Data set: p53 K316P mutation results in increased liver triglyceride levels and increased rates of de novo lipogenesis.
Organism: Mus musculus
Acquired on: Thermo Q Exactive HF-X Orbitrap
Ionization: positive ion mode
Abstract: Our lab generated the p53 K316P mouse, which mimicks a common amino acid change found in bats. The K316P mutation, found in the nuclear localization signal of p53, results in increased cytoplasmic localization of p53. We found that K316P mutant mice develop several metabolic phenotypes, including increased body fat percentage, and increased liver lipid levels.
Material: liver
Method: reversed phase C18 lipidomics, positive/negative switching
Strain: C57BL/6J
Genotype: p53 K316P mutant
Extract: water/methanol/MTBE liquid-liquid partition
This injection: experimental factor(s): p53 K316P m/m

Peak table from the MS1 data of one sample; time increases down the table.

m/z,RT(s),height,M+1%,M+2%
306.2401,104,1.2e6,-,-
414.3727,104,5.3e5,-,-
299.2772,105,1.3e6,-,-
266.2478,105,1.1e6,-,-
485.3949,105,9.2e5,43,-
447.3193,105,5.3e5,27,-
305.2585,105,4.5e5,-,-
313.2735,105,4.3e5,-,-
315.2723,105,4.2e5,-,-
369.1825,105,4.0e5,-,-
278.2478,106,6.3e6,-,-
533.3928,106,7.7e5,-,-
299.2580,106,6.3e5,-,-
370.2118,106,4.5e5,-,-
221.1171,106,4.1e5,-,-
316.2246,108,1.3e7,20,-
277.2161,108,8.1e6,20,-
230.2477,108,2.5e6,14,-
467.3843,108,1.6e6,48,-
300.2508,108,7.4e5,-,-
366.2616,108,4.4e5,-,-
294.2426,109,9.6e6,18,-
270.2426,109,1.1e6,21,-
332.1986,109,8.4e5,27,-
433.3784,109,6.2e5,-,-
304.2245,110,3.8e6,17,-
282.2426,110,2.2e6,19,-
265.2161,110,1.4e6,21,-
449.3733,110,1.3e6,31,-
508.3610,110,1.1e6,-,-
370.2950,110,9.9e5,34,-
517.3612,110,9.0e5,40,-
249.2212,111,1.1e6,23,-
758.5682,111,5.8e5,60,-
462.3384,111,4.3e5,-,-
231.2106,111,4.2e5,-,-
454.3527,114,1.1e6,34,-
428.3885,114,7.8e5,27,-
399.1929,114,5.1e5,-,-
317.2118,114,4.8e5,-,-
364.2457,115,1.2e6,21,-
494.3452,115,6.5e5,-,-
385.3789,115,5.3e5,-,-
390.2979,115,4.2e5,-,-
336.2301,117,2.5e6,21,-
461.3350,117,1.7e6,-,-
396.3109,117,9.4e5,32,-
616.1768,117,8.4e5,41,-
395.3632,117,5.2e5,-,-
342.2636,117,4.7e5,-,-
223.1692,117,4.1e5,-,-
304.2820,118,1.8e6,21,-
617.5219,118,9.7e5,-,-
286.2716,118,7.1e5,-,-
262.2529,118,6.3e5,-,-
595.5405,118,4.9e5,-,-
263.2369,119,1.5e7,20,2
245.2264,119,7.7e6,-,-
615.5074,119,2.4e6,-,-
414.3213,119,4.6e5,-,-
560.5231,120,7.6e5,-,-
219.2107,120,6.5e5,-,-
209.1536,120,6.1e5,-,-
212.2008,120,4.9e5,-,-
302.2665,122,9.8e6,-,-
334.2141,122,8.8e6,-,-
468.3685,122,2.4e6,31,-
297.2424,122,2.2e6,-,-
336.2119,122,6.7e5,-,-
486.3788,122,4.3e5,37,-
542.3243,123,1.7e6,27,-
535.4083,123,5.6e5,-,-
591.5096,124,1.5e6,-,-
531.3772,124,7.7e5,-,-
384.3666,124,7.3e5,-,-
487.3508,124,5.4e5,39,-
613.4915,125,6.4e6,-,-
301.2654,125,9.1e5,-,-
593.5250,125,7.8e5,37,-
355.3316,125,7.6e5,-,-
597.5177,125,6.7e5,-,-
218.6964,125,5.8e5,-,-
251.2369,127,1.6e7,21,2
422.3264,127,7.8e5,-,-
298.2456,127,4.8e5,-,-
545.3926,127,4.1e5,-,-
303.2698,128,2.0e6,-,-
335.2177,128,1.9e6,-,-
246.2296,128,1.4e6,14,-
559.5197,129,1.8e6,-,-
282.2700,129,9.3e5,-,-
261.2213,131,1.4e7,18,-
518.3243,131,4.8e6,31,8
243.2107,131,3.8e6,21,-
614.4951,131,3.0e6,-,-
383.3632,131,3.0e6,-,-
430.4042,131,1.5e6,34,-
616.5105,131,1.1e6,-,-
284.2581,131,4.9e5,-,-
482.3842,131,4.9e5,39,-
344.2561,131,4.4e5,-,-
233.2263,132,7.1e6,19,-
339.2893,132,4.4e6,-,-
397.3789,132,3.1e6,37,-
340.2946,132,1.8e6,-,-
399.2508,132,1.2e6,24,-
592.5131,132,4.8e5,-,-
341.3163,132,4.7e5,-,-
369.3476,132,4.5e5,-,-
372.3109,135,2.3e6,20,-
446.3992,136,6.4e5,42,-
655.3160,136,4.1e5,-,-
491.3248,138,6.9e5,-,-
394.3295,138,5.4e5,27,-
334.2716,138,5.0e5,-,-
550.3292,138,4.4e5,-,-
293.2474,138,4.0e5,-,-
590.3220,140,1.9e6,34,-
811.5606,140,5.8e5,-,-
475.3507,141,4.3e6,29,-
854.5834,141,6.6e5,52,-
392.3137,141,5.2e5,-,-
310.2739,141,5.1e5,33,-
398.3265,143,4.4e6,24,3
491.3732,143,4.8e5,-,-
468.3086,144,1.5e6,24,-
810.5581,144,1.5e6,-,-
334.2507,144,1.0e6,21,-
501.3663,144,4.1e5,-,-
372.2068,144,4.0e5,-,-
253.2526,145,1.1e6,24,-
322.2721,145,1.1e6,26,-
332.2560,145,9.6e5,-,-
316.2402,145,7.9e5,-,-
258.2793,145,7.0e5,-,-
358.2295,145,6.3e5,23,-
416.3373,145,5.2e5,28,-
356.2327,147,1.7e6,-,-
299.2581,147,8.0e5,-,-
298.2741,148,7.9e6,21,2
425.2147,148,7.6e6,21,4
448.3422,148,2.5e6,32,-
526.2933,148,2.4e6,31,-
722.5055,148,2.3e6,54,13
766.5311,148,2.0e6,50,13
505.3406,148,1.7e6,-,-
385.2737,148,1.4e6,29,-
281.2477,148,1.2e6,29,-
341.3054,148,8.6e5,-,-
226.2166,148,8.4e5,-,-
507.2485,148,7.2e5,41,-
603.4722,148,5.5e5,-,-
340.3211,148,5.3e5,-,-
276.2324,148,4.7e5,-,-
489.3665,149,1.1e7,29,-
566.3221,149,5.8e6,32,-
441.1888,149,1.3e6,20,-
582.2956,149,1.2e6,37,-
403.2328,149,1.1e6,22,-
526.3288,149,1.0e6,32,-
339.3008,149,7.7e5,-,-
1063.6734,149,5.8e5,58,-
349.2909,149,4.3e5,-,-
657.5049,149,4.2e5,-,-
678.4789,151,3.5e6,56,17
516.3071,151,6.3e5,30,-
526.4329,151,5.8e5,-,-
650.4954,151,4.9e5,43,-
511.4219,151,4.4e5,-,-
477.3670,151,4.0e5,-,-
494.3243,152,1.4e7,26,5
547.4040,152,7.9e5,-,-
424.3422,154,1.1e7,29,4
634.4528,154,3.4e6,47,-
645.4831,154,8.4e5,48,-
442.3686,154,6.1e5,35,-
649.5128,154,4.5e5,-,-
542.3222,155,8.3e6,29,-
570.3562,155,2.1e6,34,-
558.2960,155,1.7e6,31,13
502.3291,155,1.6e6,29,-
348.2875,155,1.6e6,-,-
442.3528,155,1.1e6,32,-
483.2489,155,1.1e6,19,-
506.3441,155,6.2e5,-,-
568.5052,155,4.8e5,35,-
642.2473,155,4.6e5,38,-
524.2754,155,4.4e5,-,-
399.3947,155,4.1e5,-,-
503.3821,156,2.7e6,29,-
647.4985,156,1.0e6,-,-
308.2948,156,7.6e5,-,-
342.3109,156,5.0e5,-,-
1039.6733,156,4.2e5,98,-
590.4266,157,3.1e6,36,-
502.2934,157,2.3e6,29,8
361.2738,157,1.6e6,24,-
307.2632,157,1.0e6,-,-
302.2455,157,4.2e5,22,-
346.2718,159,2.7e6,22,-
